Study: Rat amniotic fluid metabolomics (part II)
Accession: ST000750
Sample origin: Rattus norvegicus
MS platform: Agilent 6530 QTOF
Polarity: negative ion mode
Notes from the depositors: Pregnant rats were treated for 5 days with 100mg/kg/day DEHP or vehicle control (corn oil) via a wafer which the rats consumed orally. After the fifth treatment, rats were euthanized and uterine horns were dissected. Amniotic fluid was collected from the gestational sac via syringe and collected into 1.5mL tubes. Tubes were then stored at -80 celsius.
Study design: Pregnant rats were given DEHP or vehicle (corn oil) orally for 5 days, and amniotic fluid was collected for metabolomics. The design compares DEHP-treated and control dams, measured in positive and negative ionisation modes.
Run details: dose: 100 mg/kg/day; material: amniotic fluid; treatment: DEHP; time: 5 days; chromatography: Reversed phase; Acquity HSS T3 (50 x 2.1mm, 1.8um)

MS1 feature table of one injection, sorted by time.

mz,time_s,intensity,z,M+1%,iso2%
146.937,1123,1.2e3,-,-,-
238.931,1125,1.0e3,-,-,-
207.933,1125,1.2e3,-,-,-
128.951,1126,1.0e3,-,-,-
291.160,1127,1.3e3,-,-,-
368.889,1127,9.3e2,-,-,-
166.924,1128,2.3e3,-,-,-
239.904,1128,9.2e2,-,-,-
349.166,1129,4.3e3,1,26,-
146.933,1129,1.2e3,-,-,-
224.062,1129,1.0e3,-,-,-
215.869,1129,1.8e3,-,-,-
393.227,1130,1.7e3,1,25,-
255.823,1131,1.5e3,-,-,-
154.982,1131,1.2e3,-,-,-
134.864,1132,1.9e3,-,-,-
136.893,1134,1.0e3,-,-,-
257.819,1134,1.5e3,-,-,-
203.885,1136,1.0e3,-,-,-
178.961,1136,9.2e2,-,-,-
627.284,1136,2.2e3,1,53,20
609.325,1137,2.3e3,1,28,-
215.871,1137,1.5e3,-,-,-
599.299,1137,1.2e3,-,-,-
269.841,1137,1.1e3,-,-,-
238.931,1137,9.3e2,-,-,-
160.842,1138,2.0e3,-,-,-
173.926,1138,1.7e3,-,-,-
134.891,1138,2.1e3,-,-,-
464.302,1138,1.3e3,1,42,-
215.868,1139,1.8e3,-,-,-
178.966,1139,1.0e3,-,-,-
294.885,1139,9.8e2,-,-,-
229.180,1139,1.3e3,-,-,-
207.931,1139,1.2e3,-,-,-
234.911,1139,9.3e2,-,-,-
154.973,1141,1.2e3,-,-,-
129.973,1142,1.1e3,-,-,-
172.867,1142,9.3e2,-,-,-
329.854,1143,9.4e2,-,-,-
92.928,1143,1.3e3,-,-,-
525.342,1144,1.0e3,-,-,-
387.286,1144,1.4e3,-,-,-
205.840,1145,2.5e3,-,-,-
267.848,1146,1.3e3,-,-,-
207.930,1147,9.6e2,-,-,-
136.862,1148,9.2e2,-,-,-
224.063,1149,1.2e3,-,-,-
154.989,1150,1.2e3,-,-,-
235.924,1150,9.7e2,-,-,-
238.933,1150,9.4e2,-,-,-
265.853,1151,1.4e3,-,-,-
300.902,1152,1.5e3,-,-,-
269.839,1152,1.0e3,-,-,-
368.888,1152,9.6e2,-,-,-
257.821,1153,1.2e3,-,-,-
128.951,1153,1.0e3,-,-,-
257.177,1153,9.4e2,-,-,-
215.870,1154,1.6e3,-,-,-
190.928,1154,1.8e3,-,-,-
230.956,1155,9.4e2,-,-,-
146.938,1155,1.1e3,-,-,-
132.943,1156,1.0e3,-,-,-
255.822,1157,1.5e3,-,-,-
132.945,1159,1.1e3,-,-,-
315.198,1159,2.4e3,-,-,-
229.183,1160,1.0e3,-,-,-
523.328,1162,1.2e3,-,-,-
238.931,1164,1.1e3,-,-,-
132.941,1164,9.5e2,-,-,-
315.193,1164,9.1e2,-,-,-
134.865,1165,2.1e3,-,-,-
219.847,1165,1.8e3,-,-,-
162.839,1165,2.1e3,-,-,-
229.180,1166,1.2e3,-,-,-
556.325,1167,1.8e3,1,32,-
257.819,1167,1.4e3,-,-,-
178.965,1168,1.0e3,-,-,-
329.851,1168,9.2e2,-,-,-
215.164,1168,9.1e2,-,-,-
146.934,1169,1.5e3,-,-,-
152.978,1169,1.4e3,-,-,-
280.621,1170,1.7e3,-,-,-
243.197,1170,1.3e3,-,-,-
203.885,1170,1.1e3,-,-,-
132.942,1171,1.1e3,-,-,-
542.332,1172,1.1e3,1,37,-
134.892,1173,2.6e3,-,-,-
995.659,1173,2.0e3,1,66,60
132.938,1173,1.1e3,-,-,-
515.518,1173,1.0e3,-,-,-
135.899,1173,9.2e2,-,-,-
294.884,1175,9.6e2,-,-,-
956.976,1175,9.3e2,-,-,-
219.849,1175,1.4e3,-,-,-
187.874,1176,1.1e3,-,-,-
217.865,1176,1.0e3,-,-,-
221.843,1176,1.3e3,-,-,-
145.929,1177,1.7e3,-,-,-
235.859,1177,1.2e3,-,-,-
265.852,1178,1.5e3,-,-,-
267.850,1178,9.6e2,-,-,-
279.867,1179,1.4e3,-,-,-
178.961,1179,9.1e2,-,-,-
523.327,1179,3.7e3,1,40,-
513.298,1179,1.7e3,1,48,-
269.840,1179,1.3e3,-,-,-
281.124,1180,9.8e2,2,33,-
235.924,1180,9.8e2,-,-,-
288.619,1180,9.5e2,-,-,-
211.917,1181,1.2e3,-,-,-
175.959,1181,1.4e3,-,-,-
229.173,1182,1.5e3,-,-,-
257.819,1183,1.4e3,-,-,-
192.928,1184,1.0e3,-,-,-
280.623,1185,1.8e3,-,-,-
300.903,1186,1.2e3,-,-,-
219.849,1187,1.3e3,-,-,-
154.990,1187,1.0e3,-,-,-
152.980,1187,9.8e2,-,-,-
145.927,1188,1.7e3,-,-,-
279.615,1189,1.0e3,-,-,-
229.180,1189,1.2e3,-,-,-
407.139,1189,1.2e3,-,-,-
215.869,1189,1.2e3,-,-,-
433.259,1190,2.0e3,1,26,-
207.931,1190,1.0e3,-,-,-
345.168,1190,2.1e3,-,-,-
146.930,1191,1.3e3,-,-,-
134.892,1192,2.9e3,-,-,-
134.864,1192,2.1e3,-,-,-
110.976,1192,2.5e3,-,-,-
967.004,1192,1.5e3,-,-,-
300.067,1192,1.3e3,-,-,-
271.065,1192,1.0e3,-,-,-
651.484,1193,1.7e3,1,47,-
624.265,1193,1.5e3,-,-,-
642.178,1193,1.5e3,1,27,-
132.941,1193,1.2e3,-,-,-
591.322,1193,1.0e3,1,49,-
178.960,1193,9.6e2,-,-,-
171.139,1193,9.5e2,-,-,-
604.203,1193,2.8e3,1,38,78
519.315,1193,2.4e3,1,22,-
624.259,1193,2.1e3,1,55,19
614.234,1193,1.5e3,1,47,40
301.096,1193,1.5e3,-,-,-
611.289,1194,2.8e3,1,53,-
542.332,1194,1.7e3,1,50,-
640.180,1194,1.2e3,-,-,-
243.197,1194,9.5e2,-,-,-
221.845,1196,9.1e2,-,-,-
265.856,1197,1.1e3,-,-,-
281.864,1197,1.1e3,-,-,-
269.841,1198,1.1e3,-,-,-
435.274,1198,2.3e3,1,25,-
329.851,1199,9.5e2,-,-,-
154.990,1200,1.1e3,-,-,-
221.842,1201,1.0e3,-,-,-
229.877,1201,9.1e2,-,-,-
267.849,1202,1.1e3,-,-,-
187.875,1202,1.1e3,-,-,-
271.834,1202,9.2e2,-,-,-
205.840,1203,2.1e3,-,-,-
136.892,1203,1.3e3,-,-,-
201.889,1204,1.7e3,-,-,-
443.168,1205,1.2e3,-,-,-
247.170,1205,1.4e3,-,-,-
92.928,1205,1.1e3,-,-,-
217.865,1205,1.1e3,-,-,-
345.133,1205,9.0e2,-,-,-
136.862,1206,1.0e3,-,-,-
275.165,1206,2.2e3,1,31,-
154.973,1206,1.0e3,-,-,-
779.365,1207,1.8e3,1,57,-
221.845,1207,9.6e2,-,-,-
155.000,1207,9.0e2,-,-,-
769.335,1207,1.3e3,1,61,-
235.858,1207,1.2e3,-,-,-
280.622,1208,1.8e3,-,-,-
238.930,1208,1.0e3,-,-,-
201.891,1208,1.4e3,-,-,-
498.289,1209,3.6e3,1,37,-
437.291,1211,1.7e3,1,35,-
154.996,1213,1.1e3,-,-,-
269.842,1214,9.9e2,-,-,-
288.619,1214,9.7e2,-,-,-
265.852,1214,1.2e3,-,-,-
368.893,1214,9.6e2,-,-,-
136.894,1215,1.5e3,-,-,-
281.861,1215,9.5e2,-,-,-
134.864,1216,2.1e3,-,-,-
382.206,1216,1.5e3,1,27,-
154.988,1217,9.9e2,-,-,-
235.858,1217,1.1e3,-,-,-
248.961,1218,2.2e3,-,-,-
152.978,1218,1.1e3,-,-,-
145.928,1219,1.7e3,-,-,-
136.862,1219,9.9e2,-,-,-
301.182,1220,1.1e3,-,-,-
